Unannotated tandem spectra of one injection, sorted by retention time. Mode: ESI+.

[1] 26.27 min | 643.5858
- ++++ (> 50 %): 625.1385; 599.3413
- +++ (20–50 %): 563.2712; 626.2798; 515.4713; 584.1658; 611.6916; 512.3112; 634.7054
- ++ (5–20 %): 507.3516; 429.9884; 349.2233; 311.2868; 583.2615; 575.2815; 586.3862; 516.1760; 403.1312; 325.2453; 389.1452; 385.1497; 608.3384

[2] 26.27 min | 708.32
- ++++ (> 50 %): 708.3129
- +++ (20–50 %): 662.5243; 661.8533; 410.3255
- ++ (5–20 %): 691.2344; 437.7698; 593.4733; 344.4051; 680.3777; 484.3720; 628.8900; 358.2137; 626.3648; 690.0458; 245.8329; 698.4775; 648.0714; 309.2981; 671.8874; 627.9639; 343.1471; 604.1553

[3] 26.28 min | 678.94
- ++++ (> 50 %): 660.1563; 660.7652; 607.6682; 635.3150; 492.1324; 507.1839; 658.4757; 661.3640; 563.2766; 646.4799; 519.2481; 353.1641; 634.4999; 578.6288; 650.1134
- +++ (20–50 %): 345.0646; 643.1700; 591.2216; 337.1894; 541.1793; 447.3758; 503.1539

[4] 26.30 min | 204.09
- ++++ (> 50 %): 185.9773; 125.9111
- +++ (20–50 %): 168.0012
- ++ (5–20 %): 176.0493; 187.0153; 189.1501; 162.0554; 138.0851; 148.0252; 163.0635
- + (≤ 5 %): 144.0505; 122.0899; 174.0828; 84.0011; 158.0313; 160.0314; 161.1180; 146.0744; 175.1699; 157.0818; 120.0148; 145.1122

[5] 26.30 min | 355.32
- ++++ (> 50 %): 313.1646; 314.1219
- +++ (20–50 %): 337.2749; 338.1374; 331.0696; 332.1798
- ++ (5–20 %): 336.7155; 296.1853; 295.1899; 310.1309; 309.0323; 319.1211; 327.2099; 311.1126; 297.0205; 299.2280; 312.1317; 129.0795; 328.1369
- + (≤ 5 %): 297.9087; 323.1302; 294.1935

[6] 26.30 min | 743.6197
- ++++ (> 50 %): 726.2120; 589.6082; 442.0499; 707.0660; 569.3237; 684.9825; 698.5858; 639.3776; 724.9815; 715.3569; 700.4643
- +++ (20–50 %): 686.0712; 423.4383; 501.2458; 660.9995; 685.4955; 607.1237; 489.1007; 474.1997; 669.2972; 713.1741; 537.2565

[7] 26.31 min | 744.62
- ++++ (> 50 %): 698.2413; 708.1757; 617.3428; 727.3318; 329.0164; 557.9501; 701.2292; 358.0518; 455.3314; 632.2996; 603.3419; 613.0379
- +++ (20–50 %): 665.2935; 415.0444; 699.2107; 584.4941; 726.6253; 537.2825; 460.3146; 462.0728; 427.0317; 531.3117

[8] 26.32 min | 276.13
- ++++ (> 50 %): 258.0716
- +++ (20–50 %): 258.9760
- ++ (5–20 %): 234.0884; 230.2031; 216.1552; 248.1255; 232.0592; 217.0533; 219.1352; 178.0481; 190.0166; 246.3084; 220.1711; 233.0736; 176.0573; 231.1557; 204.1311; 191.0956; 214.2227; 244.0998; 148.0519; 192.1298

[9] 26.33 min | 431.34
- ++++ (> 50 %): 413.2923
- ++ (5–20 %): 387.3060; 414.1337; 388.2402; 371.2457; 385.2274
- + (≤ 5 %): 343.2172; 386.0462; 345.0991; 395.1179; 277.2873; 303.2175; 415.1374; 373.0511; 389.1982; 375.3192; 360.1917; 390.0696; 317.1211; 357.2234; 372.2122; 329.1345

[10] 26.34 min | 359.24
- ++++ (> 50 %): 341.1410
- +++ (20–50 %): 342.1552; 313.2203
- ++ (5–20 %): 314.2708; 332.1267; 331.2802; 300.1776; 323.2426; 316.3870; 298.2345; 227.0939; 314.9026; 271.0180; 288.0979; 288.8947; 327.3144; 261.2047; 317.9369; 284.0276; 344.2934; 340.2474; 298.9865

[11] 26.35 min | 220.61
- ++++ (> 50 %): 203.0638; 202.1077
- +++ (20–50 %): 204.0593; 179.1306; 177.9971; 177.0520; 162.0211; 176.1144
- ++ (5–20 %): 205.1810; 164.1205; 149.9266; 191.1541; 193.1053; 188.2085; 159.8859; 162.9619; 161.1903; 135.0796; 192.1204; 148.0126; 109.9633; 190.1610

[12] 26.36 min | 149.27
- ++++ (> 50 %): 120.9576
- +++ (20–50 %): 107.0810; 107.9365; 130.9554
- ++ (5–20 %): 132.0893; 93.0198; 138.0828; 121.9443; 146.9178; 105.0039; 133.0018
- + (≤ 5 %): 135.0343; 133.9560

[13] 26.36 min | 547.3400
- ++++ (> 50 %): 487.2459; 529.2501
- +++ (20–50 %): 511.2483; 503.1007; 488.1374; 479.2597; 528.4006; 500.9910; 426.2235
- ++ (5–20 %): 440.2088; 485.3687; 443.3340; 435.1526; 377.0972; 401.1985; 352.9848; 530.4425; 419.1021; 451.3638; 459.1725; 504.3499; 442.3373

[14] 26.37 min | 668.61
- ++++ (> 50 %): 649.9643
- +++ (20–50 %): 625.1851; 651.4521; 540.2471; 650.8206; 631.9080; 600.7665; 536.5085; 623.1379; 588.9750
- ++ (5–20 %): 251.2647; 445.9677; 507.2947; 608.4371; 499.4148; 604.5901; 578.3732; 518.2404; 194.9689; 359.1694; 239.0765; 350.9625

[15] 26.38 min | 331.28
- ++++ (> 50 %): 313.1974
- ++ (5–20 %): 314.0447
- + (≤ 5 %): 285.1597; 295.3524; 272.0674; 286.1125; 257.2393; 273.3023; 299.3702; 271.1602; 303.1939; 289.0276; 290.2358; 287.1771; 251.0851; 288.0577; 261.1760; 294.8333; 218.2510; 215.1571; 315.0225; 245.2346

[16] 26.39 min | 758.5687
- ++++ (> 50 %): 722.1460; 714.3364; 367.0624; 740.5081; 635.4881; 631.3923; 712.3857
- +++ (20–50 %): 739.8165; 698.4737; 420.3940; 741.2332; 428.4434; 713.2755; 573.1486; 411.1775; 685.7430; 509.9790; 722.9288; 726.1475; 429.3225; 458.1081; 363.9846

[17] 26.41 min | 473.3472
- ++++ (> 50 %): 431.2271; 413.2106
- +++ (20–50 %): 455.2094
- ++ (5–20 %): 456.1983; 429.1996; 430.1564; 414.2248; 446.1021
- + (≤ 5 %): 419.2705; 401.2468; 345.0629; 414.8314; 416.1961; 432.0316; 351.1094; 373.4016; 441.0195; 437.1436; 391.2363; 410.2227; 357.2787; 337.9080

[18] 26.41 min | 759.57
- ++++ (> 50 %): 599.9418; 631.3052; 741.4348; 679.0455; 715.3441; 712.8708; 435.2446; 586.8055; 383.7994; 615.1860; 507.0639; 642.9666; 407.2448; 742.0198
- +++ (20–50 %): 616.3103; 478.4198; 699.0899; 403.3195; 357.3708; 492.2513; 708.4633; 522.0156

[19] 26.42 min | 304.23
- ++++ (> 50 %): 304.2270; 286.1216; 287.1371
- +++ (20–50 %): 258.1393
- ++ (5–20 %): 245.1588; 276.1594; 260.0354; 246.1544; 268.2954; 259.1393; 230.2372; 205.1813; 217.1141; 261.1645; 262.2515; 231.0779; 249.2699; 272.1949; 288.8648
- + (≤ 5 %): 244.1393; 216.1971; 235.0294

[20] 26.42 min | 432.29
- ++++ (> 50 %): 414.2062
- +++ (20–50 %): 391.1026; 415.1061; 408.8792
- ++ (5–20 %): 413.2816; 389.1470; 388.3692; 432.2848; 395.9720; 418.3148; 385.9568; 390.1573; 416.8773; 370.2991
- + (≤ 5 %): 372.2128; 361.0194; 387.1359; 359.2021; 358.2262; 395.2094; 152.9700; 328.9905

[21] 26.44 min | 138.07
- ++++ (> 50 %): 95.9529; 96.9324
- +++ (20–50 %): 120.8592; 109.9270
- ++ (5–20 %): 110.9754; 95.0622; 93.0718; 56.0022
- + (≤ 5 %): 120.1383; 82.0440

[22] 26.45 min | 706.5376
- ++++ (> 50 %): 689.3682; 688.8532
- +++ (20–50 %): 503.2291; 679.1927; 663.2142; 639.3182; 661.6617; 646.9292; 690.1272
- ++ (5–20 %): 634.9839; 671.3978; 338.2526; 455.1695; 461.1124; 579.4589; 473.2496; 533.5782; 315.1664; 479.1781; 625.5919; 570.9479; 346.3501

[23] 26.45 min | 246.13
- ++++ (> 50 %): 228.0646
- +++ (20–50 %): 190.2117; 229.0683; 215.1859; 204.0564; 231.1961
- ++ (5–20 %): 218.1594; 201.1718; 186.9810; 202.2129; 188.2115; 176.0827; 186.0687; 203.1197; 167.9295; 204.8936; 160.1956
- + (≤ 5 %): 169.8949; 230.2106; 216.1259; 178.1397; 213.2425

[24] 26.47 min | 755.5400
- ++++ (> 50 %): 696.3564
- +++ (20–50 %): 695.4127
- ++ (5–20 %): 737.1427; 572.5012; 738.1451; 605.5513; 453.2456
- + (≤ 5 %): 549.4476; 581.1993; 627.0000; 576.0501; 725.2238; 719.4315; 677.8054; 727.1635; 635.1019; 709.3544; 693.3652; 403.9050; 675.1519; 421.2388; 711.5072

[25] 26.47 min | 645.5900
- ++++ (> 50 %): 627.2797; 587.3451; 628.1478
- +++ (20–50 %): 347.2826; 357.0753; 379.3458; 609.1610; 577.6616; 601.3207; 586.3939; 474.4541; 598.8527; 531.5319; 600.7073
- ++ (5–20 %): 461.2192; 626.7190; 607.7253; 487.2582; 518.1558; 241.0085; 229.0805; 393.0869

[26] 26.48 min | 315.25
- ++++ (> 50 %): 297.1034; 240.9815
- +++ (20–50 %): 185.1534; 298.0377; 271.0899; 273.2145; 255.0705; 269.2060
- ++ (5–20 %): 287.1686; 259.0464; 255.9879; 279.1432; 230.0500; 212.1494; 282.9861; 300.3297; 187.1312; 253.0863; 270.2035; 233.1384; 254.2014; 243.2213

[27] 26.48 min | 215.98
- ++++ (> 50 %): 174.9508
- +++ (20–50 %): 174.1066; 198.0352; 188.1829; 187.0555; 197.0081; 201.0216
- ++ (5–20 %): 200.1543; 168.1188; 199.1963; 172.1359; 178.9138; 194.9218; 159.1154; 134.0251; 142.0281; 156.2012; 158.1010; 128.0181; 137.0591; 170.0766; 207.1585

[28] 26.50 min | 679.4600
- ++++ (> 50 %): 661.1923; 662.4007; 589.6046; 395.0067
- +++ (20–50 %): 607.0898; 621.1592; 553.2691; 477.0587; 548.4628; 543.3859; 223.1812; 523.3107; 624.6931; 622.8163; 559.0616; 534.1465
- ++ (5–20 %): 444.5404; 580.2604; 315.0876; 642.9550; 383.2841; 277.9777

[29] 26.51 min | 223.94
- ++++ (> 50 %): 206.0237; 205.0827; 182.8275
- +++ (20–50 %): 162.9717; 163.9104; 181.1160; 196.1352
- ++ (5–20 %): 177.9260; 182.0131; 165.1223; 195.0302; 191.9854; 207.0226; 177.0600; 166.0675; 120.9196; 139.1026; 209.0687; 180.0001; 137.1220
- + (≤ 5 %): 151.1700; 208.0771

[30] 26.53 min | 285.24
- ++++ (> 50 %): 267.1194
- +++ (20–50 %): 235.1846; 268.0880
- ++ (5–20 %): 240.1783; 217.0290; 242.9253; 225.1805; 253.1178; 257.1824; 239.1316; 227.0922; 242.1161; 241.0291; 214.0927; 258.2033; 228.1723
- + (≤ 5 %): 256.1725; 269.2286; 271.1774; 216.2528; 215.1524; 244.0089

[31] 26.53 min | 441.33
- ++++ (> 50 %): 423.1526
- +++ (20–50 %): 424.3065; 397.1037; 398.2799; 395.1748
- ++ (5–20 %): 396.1921; 413.2032; 409.0981; 382.8355; 382.0358; 295.0028; 327.2477; 399.1432; 377.1526; 380.0707; 405.4410; 270.3152; 337.1348; 360.0640; 314.9867; 369.2740; 313.1615

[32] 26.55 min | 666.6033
- ++++ (> 50 %): 649.1806; 648.4403; 622.2361; 647.9360; 619.9766; 580.7519; 388.3552
- +++ (20–50 %): 435.2863; 566.1452; 554.3795; 623.3972; 630.4705; 439.1107; 391.1870; 559.3806; 587.2296; 336.0410; 521.1166; 604.9131; 538.3868; 607.6578; 520.1432

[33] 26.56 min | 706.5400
- ++++ (> 50 %): 688.1247; 689.0477
- +++ (20–50 %): 670.1339; 489.2617; 405.1805; 604.3580; 677.9841; 579.3079
- ++ (5–20 %): 661.2183; 631.3254; 491.9999; 316.6930; 676.9490; 376.1458; 671.6419; 359.2457; 470.2957; 307.9678; 625.0602; 383.9093; 559.6514; 298.0659

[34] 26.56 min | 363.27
- ++++ (> 50 %): 345.1010; 230.0770
- +++ (20–50 %): 346.2268
- ++ (5–20 %): 344.1624; 318.0741; 319.0684; 317.1051; 327.1171; 174.1524; 320.1431; 333.3456; 305.1684; 304.1284; 292.1486; 299.2124; 321.1138; 156.1517; 331.0986
- + (≤ 5 %): 183.1222; 335.0191; 276.0774; 216.0093

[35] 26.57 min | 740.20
- ++++ (> 50 %): 722.3134; 447.0690
- +++ (20–50 %): 454.9438; 407.9466; 593.2792; 345.3570; 694.0784; 723.2018; 681.1629; 596.8192; 316.9383; 699.3981; 608.1678; 609.1987; 409.1665; 460.2806; 503.5648; 368.1708; 410.2249; 682.9753; 635.4194; 385.3742

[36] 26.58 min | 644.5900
- ++++ (> 50 %): 626.2596; 627.1835; 600.2987
- +++ (20–50 %): 610.0834; 517.4316; 625.5717; 428.1465; 368.0291; 599.2289; 309.3156
- ++ (5–20 %): 627.7155; 301.2093; 424.3296; 369.0823; 406.4112; 508.7191; 264.9527; 396.4081; 325.1976; 433.4066; 273.0452; 580.8985

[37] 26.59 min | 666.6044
- ++++ (> 50 %): 649.2686; 650.0778
- +++ (20–50 %): 587.2833; 539.2502; 623.1323; 631.2062; 487.3145; 536.3600; 635.2992; 611.0879; 511.4555; 632.2025
- ++ (5–20 %): 379.0877; 558.6039; 445.2253; 566.4061; 426.2744; 553.2019; 585.2472; 639.4226; 388.9678; 406.4044

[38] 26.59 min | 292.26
- ++++ (> 50 %): 219.1777
- +++ (20–50 %): 274.1216
- ++ (5–20 %): 275.1323; 246.2494; 247.2330; 264.1684; 248.0729; 232.0105; 232.9870
- + (≤ 5 %): 250.1554; 206.1674; 249.1365; 256.1870; 234.1062; 229.9304; 277.2380; 210.1035; 164.1129; 221.9498; 251.0799; 224.1674; 204.1230

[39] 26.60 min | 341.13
- ++++ (> 50 %): 323.0489; 174.1371
- +++ (20–50 %): 324.1142; 296.1769
- ++ (5–20 %): 313.1765; 295.1389; 326.1287; 281.1738; 299.1125; 297.2604; 322.1934; 267.1220; 298.1157; 305.1229; 325.2039; 279.2502; 198.1559; 257.1847; 226.9785; 282.1553; 283.2338; 176.0833

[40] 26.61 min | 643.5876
- ++++ (> 50 %): 625.0077; 626.3026; 625.5471
- +++ (20–50 %): 562.9852; 626.9639; 597.3610; 600.3809; 439.1692; 504.3467; 382.6561; 457.4435; 606.9221; 561.0667; 391.1711
- ++ (5–20 %): 483.0486; 608.1752; 598.3364; 325.9565; 345.1129; 394.9668; 307.1496; 585.3981

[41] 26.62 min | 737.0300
- ++++ (> 50 %): 692.4076; 718.4203; 719.1619
- +++ (20–50 %): 647.8655; 590.3958; 691.4661; 699.8238; 663.2232; 641.3968; 430.8650
- ++ (5–20 %): 700.7923; 393.2608; 633.5031; 425.2286; 416.0887; 522.3945; 654.3208; 299.9917; 635.5117; 540.3226; 577.1044; 679.4705

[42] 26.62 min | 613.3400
- ++++ (> 50 %): 595.1898
- +++ (20–50 %): 569.3372; 576.9085; 369.1003
- ++ (5–20 %): 596.1022; 570.2441; 584.5862; 585.6166; 571.0400; 594.4234; 584.0701; 489.0343; 566.9609; 291.1557; 337.1052; 387.3676; 323.3055; 577.5736; 485.2519; 423.8669; 572.2403; 316.9908

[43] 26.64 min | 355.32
- ++++ (> 50 %): 314.1432; 313.1085
- +++ (20–50 %): 337.1174; 332.0712; 331.0809
- ++ (5–20 %): 295.2458; 338.0635; 327.1089; 311.0250; 296.1070; 323.1552; 312.0139; 319.2774
- + (≤ 5 %): 309.2691; 216.1113; 294.2443; 275.0389; 298.7797; 269.1439; 258.1411; 338.7499; 310.1616

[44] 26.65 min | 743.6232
- ++++ (> 50 %): 725.3167
- +++ (20–50 %): 707.5074; 725.8847; 697.0115; 479.1680; 700.5140; 686.2559
- ++ (5–20 %): 576.5181; 433.2047; 619.3258; 262.1590; 372.1548; 580.8145; 567.9778; 367.2225; 675.7356; 414.9633; 353.1008; 699.1315; 548.2689; 321.2777; 708.3373

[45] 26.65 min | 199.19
- ++++ (> 50 %): 181.0458
- +++ (20–50 %): 182.0705; 111.0668; 154.9447; 97.0070; 171.0356
- ++ (5–20 %): 82.9206; 155.9309; 108.0926; 97.9341; 172.0346; 140.0122; 153.0770; 156.9903; 153.9409; 69.9664; 138.1848; 139.0997; 158.0416; 129.1199; 93.1168; 100.1050

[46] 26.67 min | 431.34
- ++++ (> 50 %): 413.2634
- ++ (5–20 %): 387.2455; 414.0833; 395.2343; 385.2139; 403.1344; 372.9358
- + (≤ 5 %): 372.2838; 404.1475; 371.3559; 412.6565; 386.1189; 402.3492; 355.1089; 388.3943; 210.1957; 362.9424; 327.1089; 313.1919; 357.2493; 342.9929; 374.3564

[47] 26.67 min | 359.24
- ++++ (> 50 %): 341.2094; 342.1393
- +++ (20–50 %): 313.1808; 314.1134; 315.2472
- ++ (5–20 %): 299.2600; 332.2126; 316.2512; 273.1212; 331.1827; 272.1625; 300.1447; 286.1073; 260.1970; 287.2021; 322.8575; 229.2362; 297.2549; 294.9485; 303.0151; 267.1573; 327.1227

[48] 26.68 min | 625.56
- ++++ (> 50 %): 373.1763
- +++ (20–50 %): 551.4434; 606.9601; 607.6202
- ++ (5–20 %): 390.9923; 568.9075; 351.3311; 413.9397; 608.4173; 406.9377; 579.0073; 566.2286; 402.4675; 581.2930; 325.0905; 524.0820; 597.1336; 371.1980; 450.3929; 567.4470; 303.1865; 535.1147

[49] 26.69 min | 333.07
- ++++ (> 50 %): 333.0710
- ++ (5–20 %): 315.1233; 314.2057
- + (≤ 5 %): 287.0980; 305.1808; 273.1695; 289.0781; 316.2580; 288.1444; 261.2252; 274.1178; 272.1790; 271.0269; 296.9942; 275.1948; 236.1104; 246.0832; 303.1974; 317.1339; 301.1193; 204.0278; 268.9364

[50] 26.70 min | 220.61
- ++++ (> 50 %): 203.1795; 202.0460
- +++ (20–50 %): 204.1004; 193.0677; 179.0659; 177.0267
- ++ (5–20 %): 192.0303; 178.2013; 176.1821; 161.9877; 190.2270; 163.1031; 191.2232; 164.1374; 151.0574; 205.2136; 150.0304; 180.0206; 136.9623; 145.9809; 149.1309; 161.1754

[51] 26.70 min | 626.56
- ++++ (> 50 %): 374.2826; 552.3544; 608.2513; 609.1147; 569.2785; 373.1137
- +++ (20–50 %): 583.4332; 582.1408; 363.0216; 551.5666; 581.0741; 562.9761; 571.2760; 552.9946; 378.0637; 392.9455; 590.2744; 568.2191; 391.2231; 292.0953; 584.8720; 311.1306

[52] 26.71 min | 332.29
- ++++ (> 50 %): 314.2585
- ++ (5–20 %): 315.2079; 287.1205; 288.1762
- + (≤ 5 %): 289.1308; 286.0787; 305.1216; 304.2063; 204.0687; 270.1773; 272.9922; 290.1847; 274.1170; 271.1929; 296.1699; 267.9330; 259.1915; 262.1215; 230.1115; 192.9977; 190.1397; 247.0338

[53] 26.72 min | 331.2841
- ++++ (> 50 %): 313.1950
- + (≤ 5 %): 314.1180; 285.1422; 295.1336; 303.1583; 287.2501; 288.1275; 271.1625; 239.1743; 272.2048; 273.0464; 288.9925

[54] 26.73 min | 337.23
- ++++ (> 50 %): 319.1740
- +++ (20–50 %): 320.1098
- ++ (5–20 %): 293.1171; 309.1162; 301.1510; 291.1634; 277.3206; 278.2480; 294.1707; 310.1628; 295.1223; 281.1673; 305.1316; 276.1136; 209.1460; 212.0302; 260.0446
- + (≤ 5 %): 191.1485; 292.1441; 307.1106; 255.3014; 248.9341

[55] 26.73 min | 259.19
- ++++ (> 50 %): 241.1306
- ++ (5–20 %): 242.0589; 231.0412
- + (≤ 5 %): 240.1383; 216.1151; 229.1234; 200.0349; 217.0903; 214.9256; 214.0814; 199.0307; 245.1587; 228.1713; 213.0176; 243.2838; 244.2748; 218.2134; 232.1865; 223.0927; 198.0649; 230.0927; 202.1894

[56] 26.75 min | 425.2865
- ++++ (> 50 %): 407.1195
- +++ (20–50 %): 408.1502; 381.1405
- ++ (5–20 %): 367.2181; 382.2352; 389.2118; 379.0511; 363.0945; 355.2604; 365.2087; 383.1604; 393.1840; 250.1257; 323.0707; 253.2066; 357.3192; 297.3624; 366.1999; 397.0772; 345.0809; 380.1926; 383.9163

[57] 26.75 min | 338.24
- ++++ (> 50 %): 320.1303
- +++ (20–50 %): 321.2033; 324.2999
- ++ (5–20 %): 294.2178; 296.0693; 310.2839; 302.2126; 292.2064; 307.1192; 278.0780; 292.9784; 311.2486; 264.2457; 295.0550; 226.0733; 214.1111; 278.9897; 258.1255; 308.2687; 281.0780
- + (≤ 5 %): 309.2334; 252.0898

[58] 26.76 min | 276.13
- ++++ (> 50 %): 258.1248
- +++ (20–50 %): 248.2321; 229.9954; 232.0970
- ++ (5–20 %): 216.0902; 217.0814; 259.1172; 204.1696; 234.2344; 217.9893; 244.0652; 190.2009; 206.1445; 229.1710; 192.1364; 231.1700; 219.9973; 246.0077; 164.1577; 176.2099; 188.1682; 261.1522

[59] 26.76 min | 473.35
- ++++ (> 50 %): 413.2722; 431.2243
- +++ (20–50 %): 455.1084
- ++ (5–20 %): 456.1907; 429.2531; 437.0576; 427.1923; 415.2189; 357.3214; 345.3051; 445.2190
- + (≤ 5 %): 369.1582; 409.1658; 414.1507; 353.1875; 442.9829; 441.0891; 429.9485; 446.1871; 428.2565; 383.2450; 412.7334

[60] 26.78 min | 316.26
- ++++ (> 50 %): 241.9617
- +++ (20–50 %): 241.0589
- ++ (5–20 %): 186.0345; 260.0395; 185.1096
- + (≤ 5 %): 259.0172; 298.0800

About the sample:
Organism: Spheciospongia vesparium
Mass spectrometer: 7T LTQ FT Ultra, Thermo Fisher Scientific
This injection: treatment: exhalent seawater; setting: near-shore hard bottom reef; method: reverse phase LC, positive ESI, FT-ICR; material: seawater dissolved organic matter extract
Project: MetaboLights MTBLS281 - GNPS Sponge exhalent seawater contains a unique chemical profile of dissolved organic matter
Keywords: Coral reef sea water
